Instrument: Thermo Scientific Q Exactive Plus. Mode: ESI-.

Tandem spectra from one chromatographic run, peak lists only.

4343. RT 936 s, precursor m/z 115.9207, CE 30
**BIG PEAKS [>40%]** 89.037 74.952 84.138 113.519 56.781 83.491 57.294

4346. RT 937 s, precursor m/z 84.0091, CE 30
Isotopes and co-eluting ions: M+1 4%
**BIG PEAKS [>40%]** 84.009 55.580 70.489

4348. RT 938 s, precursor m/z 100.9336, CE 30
**BIG PEAKS [>40%]** 53.792

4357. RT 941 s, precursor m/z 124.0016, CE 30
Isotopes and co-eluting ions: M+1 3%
**BIG PEAKS [>40%]** 110.275 74.187 71.922 55.317 80.673 54.269

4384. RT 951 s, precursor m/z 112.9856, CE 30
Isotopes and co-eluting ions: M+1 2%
**BIG PEAKS [>40%]** 73.235 106.023 80.248

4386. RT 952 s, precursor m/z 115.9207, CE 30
**BIG PEAKS [>40%]** 56.477 67.678 92.768 71.562 75.995

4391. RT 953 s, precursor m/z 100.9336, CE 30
**BIG PEAKS [>40%]** 94.203 92.667 63.373 94.886

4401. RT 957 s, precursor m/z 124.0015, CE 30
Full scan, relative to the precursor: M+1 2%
**BIG PEAKS [>40%]** 59.876 67.275 85.012 100.399 71.325 116.179

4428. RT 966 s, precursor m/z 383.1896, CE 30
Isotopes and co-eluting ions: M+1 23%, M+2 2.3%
**BIG PEAKS [>40%]** 383.190 116.928
**MID-SIZE PEAKS [10-40%]** 99.926 115.921
**SMALL PEAKS [<10%]** 353.179 100.933 371.188 71.002 61.014 82.100 278.787 153.181

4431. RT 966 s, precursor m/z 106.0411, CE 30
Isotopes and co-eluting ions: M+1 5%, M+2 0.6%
**BIG PEAKS [>40%]** 81.964 97.439 55.535 79.560 60.496 60.262

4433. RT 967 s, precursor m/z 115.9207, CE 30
**BIG PEAKS [>40%]** 51.949 58.606 64.331 96.381 54.751

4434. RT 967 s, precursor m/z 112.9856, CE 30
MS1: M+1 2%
**BIG PEAKS [>40%]** 63.423 98.782 51.680 97.438 62.583

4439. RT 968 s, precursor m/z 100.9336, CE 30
**BIG PEAKS [>40%]** 74.127 63.336 94.361 79.982 72.203 55.321 74.645

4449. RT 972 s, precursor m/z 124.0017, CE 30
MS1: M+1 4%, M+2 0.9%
**BIG PEAKS [>40%]** 69.453
**MID-SIZE PEAKS [10-40%]** 97.441 112.114 94.282 58.989 72.682 75.517 77.835

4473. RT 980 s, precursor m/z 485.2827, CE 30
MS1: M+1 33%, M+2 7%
**BIG PEAKS [>40%]** 485.283
**SMALL PEAKS [<10%]** 53.922 132.983 264.279 65.934

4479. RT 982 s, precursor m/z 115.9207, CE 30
**BIG PEAKS [>40%]** 97.439 82.233 71.560 81.260 65.384 85.689

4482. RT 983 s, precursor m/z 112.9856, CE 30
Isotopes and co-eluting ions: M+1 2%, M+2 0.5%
**BIG PEAKS [>40%]** 98.487 108.344 96.343 95.969 81.406 108.336

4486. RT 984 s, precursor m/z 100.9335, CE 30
**BIG PEAKS [>40%]** 69.133 70.453 60.607 84.413 66.284

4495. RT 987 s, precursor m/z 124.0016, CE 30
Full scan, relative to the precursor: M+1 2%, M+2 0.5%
**BIG PEAKS [>40%]** 97.441 72.547 51.289

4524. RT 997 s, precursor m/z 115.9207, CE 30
**BIG PEAKS [>40%]** 61.327 58.823

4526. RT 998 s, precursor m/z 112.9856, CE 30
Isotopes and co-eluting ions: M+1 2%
**BIG PEAKS [>40%]** 52.977 80.270

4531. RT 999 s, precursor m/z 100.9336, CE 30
**BIG PEAKS [>40%]** 89.578 66.400 66.238 79.190

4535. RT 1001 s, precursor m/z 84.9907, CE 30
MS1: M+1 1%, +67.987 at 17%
**BIG PEAKS [>40%]** 65.519 50.498

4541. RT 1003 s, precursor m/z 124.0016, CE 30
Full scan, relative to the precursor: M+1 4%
**BIG PEAKS [>40%]** 53.018 52.117 105.157 59.548

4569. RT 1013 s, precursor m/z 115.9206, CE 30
**BIG PEAKS [>40%]** 75.698

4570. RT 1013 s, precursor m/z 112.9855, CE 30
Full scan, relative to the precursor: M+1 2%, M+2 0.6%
**BIG PEAKS [>40%]** 90.280 106.369 106.783 50.462

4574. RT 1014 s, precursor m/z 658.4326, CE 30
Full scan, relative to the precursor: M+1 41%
**BIG PEAKS [>40%]** 84.009
**SMALL PEAKS [<10%]** 425.075 474.150 91.078 65.081 80.025

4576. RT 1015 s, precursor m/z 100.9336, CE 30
**BIG PEAKS [>40%]** 88.104 98.892 59.052 75.001 88.017 61.051

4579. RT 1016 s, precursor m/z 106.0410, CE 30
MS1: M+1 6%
**BIG PEAKS [>40%]** 87.185 67.775 56.237 51.355 57.665 55.860 57.785

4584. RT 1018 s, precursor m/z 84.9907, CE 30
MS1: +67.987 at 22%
**BIG PEAKS [>40%]** 82.161 55.118 63.620 51.153

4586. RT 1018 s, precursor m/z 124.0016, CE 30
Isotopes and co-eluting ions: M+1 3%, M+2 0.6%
**BIG PEAKS [>40%]** 57.652 92.206 53.288 113.364 91.298 111.786 93.394 85.978 52.610

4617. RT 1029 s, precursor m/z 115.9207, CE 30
**BIG PEAKS [>40%]** 97.440 66.807 102.760

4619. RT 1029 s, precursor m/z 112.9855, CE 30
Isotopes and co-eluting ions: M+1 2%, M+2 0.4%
**BIG PEAKS [>40%]** 52.464 51.681 56.283 60.257 56.638

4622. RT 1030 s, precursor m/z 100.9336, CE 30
**BIG PEAKS [>40%]** 69.062 56.034 61.081 51.898 95.917 69.969

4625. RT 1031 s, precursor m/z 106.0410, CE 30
**BIG PEAKS [>40%]** 64.527 52.960 97.439 54.058 50.455 66.062

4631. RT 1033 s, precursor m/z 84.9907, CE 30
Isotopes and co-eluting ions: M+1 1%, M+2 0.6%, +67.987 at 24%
**BIG PEAKS [>40%]** 69.854

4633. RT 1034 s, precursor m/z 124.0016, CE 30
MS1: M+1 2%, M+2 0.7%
**BIG PEAKS [>40%]** 65.041 110.512 56.108

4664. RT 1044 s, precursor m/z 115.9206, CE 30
**BIG PEAKS [>40%]** 83.247 72.926 64.300 104.197 56.979 76.171 105.221

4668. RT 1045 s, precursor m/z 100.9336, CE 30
**BIG PEAKS [>40%]** 57.539 52.045

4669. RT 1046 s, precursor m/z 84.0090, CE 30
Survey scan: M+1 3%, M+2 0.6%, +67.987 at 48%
**BIG PEAKS [>40%]** 53.754

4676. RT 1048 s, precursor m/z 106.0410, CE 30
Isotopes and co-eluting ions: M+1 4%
**BIG PEAKS [>40%]** 73.682 50.190 102.780 97.438 54.298

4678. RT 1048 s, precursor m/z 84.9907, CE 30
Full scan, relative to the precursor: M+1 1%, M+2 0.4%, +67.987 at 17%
**BIG PEAKS [>40%]** 70.452 52.511 53.959

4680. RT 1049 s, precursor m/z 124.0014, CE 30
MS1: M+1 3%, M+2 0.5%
**BIG PEAKS [>40%]** 84.097 80.009 71.323 96.341 105.308 64.799 90.622 102.430 87.707

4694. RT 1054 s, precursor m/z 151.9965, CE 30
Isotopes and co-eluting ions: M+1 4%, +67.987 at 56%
**BIG PEAKS [>40%]** 97.440 84.990 68.576 68.580 112.627 61.447
**MID-SIZE PEAKS [10-40%]** 134.787 116.220 119.044 61.164

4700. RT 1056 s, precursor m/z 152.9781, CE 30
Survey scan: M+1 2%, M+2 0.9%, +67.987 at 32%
**BIG PEAKS [>40%]** 70.242 138.608 112.985 140.352

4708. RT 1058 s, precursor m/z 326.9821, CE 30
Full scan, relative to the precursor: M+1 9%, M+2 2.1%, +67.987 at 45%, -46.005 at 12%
**BIG PEAKS [>40%]** 56.996 124.002 173.979 241.966 84.990
**MID-SIZE PEAKS [10-40%]** 80.012 191.007 167.991 259.978 93.017 191.987 222.809 93.080

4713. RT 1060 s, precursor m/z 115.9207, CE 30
**BIG PEAKS [>40%]** 97.437 69.791 105.174 74.387 90.592 108.361

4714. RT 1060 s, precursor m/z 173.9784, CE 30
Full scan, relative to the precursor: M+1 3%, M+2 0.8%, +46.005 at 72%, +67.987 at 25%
**BIG PEAKS [>40%]** 56.996
**MID-SIZE PEAKS [10-40%]** 83.001 145.984 116.929 115.920 99.926 81.991 153.118 106.011 89.127 80.079

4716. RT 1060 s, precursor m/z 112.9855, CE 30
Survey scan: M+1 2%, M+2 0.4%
**BIG PEAKS [>40%]** 90.082 53.744

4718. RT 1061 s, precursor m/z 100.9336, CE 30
**BIG PEAKS [>40%]** 62.617 71.298 93.181

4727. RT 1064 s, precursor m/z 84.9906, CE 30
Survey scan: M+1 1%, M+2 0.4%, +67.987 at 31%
**BIG PEAKS [>40%]** 70.452 80.803 57.431

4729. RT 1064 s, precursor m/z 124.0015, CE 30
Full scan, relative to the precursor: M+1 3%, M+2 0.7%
**BIG PEAKS [>40%]** 101.883 104.980 116.842 81.912 80.001 76.919 57.041 55.960 63.987 102.110 68.029 59.072 80.018 107.085 76.004 67.041

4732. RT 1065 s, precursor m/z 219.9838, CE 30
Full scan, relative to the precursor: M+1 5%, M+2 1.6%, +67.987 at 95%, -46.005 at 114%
**BIG PEAKS [>40%]** 84.991
**MID-SIZE PEAKS [10-40%]** 112.985 152.978 140.144

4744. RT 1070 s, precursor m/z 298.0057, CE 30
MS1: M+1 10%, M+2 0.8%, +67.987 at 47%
**BIG PEAKS [>40%]** 145.984 56.996 124.001
**MID-SIZE PEAKS [10-40%]** 189.974 80.012 191.007 212.991 167.992
**SMALL PEAKS [<10%]** 163.995 100.985 84.009 87.041

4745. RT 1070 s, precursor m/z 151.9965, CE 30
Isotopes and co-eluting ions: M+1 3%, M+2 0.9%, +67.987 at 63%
**BIG PEAKS [>40%]** 84.991 70.267 97.440
**MID-SIZE PEAKS [10-40%]** 130.238 58.172 111.046

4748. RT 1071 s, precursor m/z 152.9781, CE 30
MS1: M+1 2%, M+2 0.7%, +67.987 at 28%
**BIG PEAKS [>40%]** 70.243 133.997 97.440 119.282 100.463 55.979 126.716 111.486 56.901

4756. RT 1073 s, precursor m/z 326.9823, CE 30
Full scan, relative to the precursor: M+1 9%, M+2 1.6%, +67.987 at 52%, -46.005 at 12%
**BIG PEAKS [>40%]** 56.996 124.001 173.979 241.967
**MID-SIZE PEAKS [10-40%]** 191.007 80.011 191.989 167.992 84.991 267.805 100.985 152.978 96.864 198.998

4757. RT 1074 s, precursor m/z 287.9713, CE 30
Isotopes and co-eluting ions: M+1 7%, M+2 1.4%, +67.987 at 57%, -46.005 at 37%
**BIG PEAKS [>40%]** 84.991
**MID-SIZE PEAKS [10-40%]** 151.997 112.985
**SMALL PEAKS [<10%]** 152.979 127.899 132.984

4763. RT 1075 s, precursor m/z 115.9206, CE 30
**BIG PEAKS [>40%]** 99.746 90.116 100.209 69.648 77.180 51.764 76.979

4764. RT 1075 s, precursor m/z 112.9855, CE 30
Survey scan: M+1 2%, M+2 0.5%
**BIG PEAKS [>40%]** 69.791 97.441 90.061 108.571 92.949 57.582

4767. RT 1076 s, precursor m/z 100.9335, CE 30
**BIG PEAKS [>40%]** 90.274 55.324 79.489 77.834 86.137 73.491 65.708

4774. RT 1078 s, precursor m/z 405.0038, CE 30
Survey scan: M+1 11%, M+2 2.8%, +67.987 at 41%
**BIG PEAKS [>40%]** 252.982 56.996 124.001 145.983
**MID-SIZE PEAKS [10-40%]** 296.972 191.007 167.991 234.971 319.987 80.012 200.223 77.088 216.758 111.976 100.985 123.993 112.073
**SMALL PEAKS [<10%]** 103.890

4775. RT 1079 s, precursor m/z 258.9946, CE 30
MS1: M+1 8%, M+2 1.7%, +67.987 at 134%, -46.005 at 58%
**BIG PEAKS [>40%]** 56.996 124.002 173.978
**MID-SIZE PEAKS [10-40%]** 84.990 80.012 167.991 61.988 100.986 158.927
**SMALL PEAKS [<10%]** 72.952

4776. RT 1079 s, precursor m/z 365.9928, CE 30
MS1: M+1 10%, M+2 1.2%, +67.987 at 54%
**BIG PEAKS [>40%]** 124.001 56.996 145.984 213.970
**MID-SIZE PEAKS [10-40%]** 191.007 257.961 167.991 189.974 280.978 84.991 80.012 59.968
**SMALL PEAKS [<10%]** 274.235 70.938 153.041

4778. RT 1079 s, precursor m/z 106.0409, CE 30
**BIG PEAKS [>40%]** 70.454 68.359 90.106

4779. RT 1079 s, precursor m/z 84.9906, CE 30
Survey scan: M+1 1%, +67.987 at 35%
**BIG PEAKS [>40%]** 70.452 50.267

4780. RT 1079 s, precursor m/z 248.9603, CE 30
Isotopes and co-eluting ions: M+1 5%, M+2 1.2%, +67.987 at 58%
**BIG PEAKS [>40%]** 112.985
**SMALL PEAKS [<10%]** 154.974 216.221

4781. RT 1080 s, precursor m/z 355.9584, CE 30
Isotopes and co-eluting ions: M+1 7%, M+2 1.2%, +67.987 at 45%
**BIG PEAKS [>40%]** 84.991
**MID-SIZE PEAKS [10-40%]** 151.996 152.978 220.965 112.986
**SMALL PEAKS [<10%]** 219.983 111.968 180.973 166.958 91.032

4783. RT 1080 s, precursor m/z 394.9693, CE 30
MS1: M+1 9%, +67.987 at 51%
**BIG PEAKS [>40%]** 173.978 241.965 191.007 56.996 84.990
**MID-SIZE PEAKS [10-40%]** 124.002 191.989 259.976 80.012 152.978 151.995
**SMALL PEAKS [<10%]** 309.953 167.993 259.244 248.787 297.699 55.925 109.896

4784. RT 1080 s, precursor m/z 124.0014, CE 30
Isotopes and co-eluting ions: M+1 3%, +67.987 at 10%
**BIG PEAKS [>40%]** 97.439 69.671 57.792 50.417 52.472 117.622 85.017 52.669 53.245

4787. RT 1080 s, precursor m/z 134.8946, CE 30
**BIG PEAKS [>40%]** 134.894
**SMALL PEAKS [<10%]** 53.716 81.586 116.615 125.388

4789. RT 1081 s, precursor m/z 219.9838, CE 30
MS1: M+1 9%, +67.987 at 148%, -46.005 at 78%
**BIG PEAKS [>40%]** 84.991 134.894
**MID-SIZE PEAKS [10-40%]** 112.986 152.978 70.002 58.992
**SMALL PEAKS [<10%]** 128.981 67.014 89.047 130.090

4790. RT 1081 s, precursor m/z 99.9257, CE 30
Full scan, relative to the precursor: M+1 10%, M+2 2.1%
**BIG PEAKS [>40%]** 99.926

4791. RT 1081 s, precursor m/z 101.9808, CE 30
**BIG PEAKS [>40%]** 68.499 97.438
**MID-SIZE PEAKS [10-40%]** 97.443 50.312 80.006 61.673 64.148
